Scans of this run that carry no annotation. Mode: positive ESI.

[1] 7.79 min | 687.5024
strong (>30%): 687.5018
weak (<5%): 684.5374 685.4344 685.4950

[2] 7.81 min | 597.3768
strong (>30%): 597.3765
medium (5-30%): 89.0590 133.0869 166.0891 188.1029 595.7289
weak (<5%): 102.0683 144.0772 177.1107 210.1154 232.1290 279.8146 314.2423 377.2103 505.9517 577.4776 590.0441 594.4941

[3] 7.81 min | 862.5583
strong (>30%): 862.5550
medium (5-30%): 860.0759 860.5787
weak (<5%): 89.0598 133.0868 144.0779 166.0896 177.1111 221.1390 309.1939 311.2881 312.2924 851.5690 852.0619 858.6008 859.5281 859.5944 860.6750

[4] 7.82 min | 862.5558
strong (>30%): 862.5564
medium (5-30%): 860.0768 860.5789
weak (<5%): 89.0593 133.0848 166.0913 177.1104 221.1381 311.2956 312.2963 333.1894 829.5427 830.0535 830.5588 851.5608 858.6221 859.5496 859.6310

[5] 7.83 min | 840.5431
strong (>30%): 840.5421
medium (5-30%): 836.5798 837.5853 838.0639 838.5685
weak (<5%): 89.0595 133.0837 177.1125 221.1361 807.5461 808.0363 808.5460 829.5450 835.5858

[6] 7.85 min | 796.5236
strong (>30%): 796.5159
medium (5-30%): 792.5532 793.5530 794.0394 794.5395
weak (<5%): 85.1012 89.0595 117.0903 133.0850 177.1116 199.1243 221.1373 243.1515 265.1649 341.3422 785.5287 786.0283

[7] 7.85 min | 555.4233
strong (>30%): 553.3489 555.4229
medium (5-30%): 553.6842
weak (<5%): 89.0596 133.0854 166.0890 177.1116 188.0988 210.1154 396.3568

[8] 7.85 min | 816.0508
strong (>30%): 311.2935 816.0486
medium (5-30%): 89.0598 133.0853 144.0776 177.1122 221.1416 312.2951 785.5228 786.0285 786.5306 808.0402 813.5804 814.0794
weak (<5%): 117.0889 199.1252 265.1634 421.2434

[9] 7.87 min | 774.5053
strong (>30%): 774.5026
medium (5-30%): 772.0253 772.5262
weak (<5%): 89.0591 117.0900 133.0852 177.1107 199.1253 221.1377 243.1531 265.1645 311.2946 312.2944 341.3411 763.5140 764.0143 764.5142

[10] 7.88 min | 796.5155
strong (>30%): 792.5530 796.5159
medium (5-30%): 793.5547 794.0391 794.5405
weak (<5%): 89.0587 133.0846 177.1126 221.1362 763.5103 764.0103

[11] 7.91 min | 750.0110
strong (>30%): 747.5234
medium (5-30%): 750.0114
weak (<5%): 89.0592 133.0852 746.5099

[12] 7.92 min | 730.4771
strong (>30%): 730.4763
medium (5-30%): 727.9980 728.4995
weak (<5%): 89.0595 133.0851 177.1122 199.1257 221.1383 243.1488 265.1642 697.4680 697.9761 719.4858 719.9860 720.4886
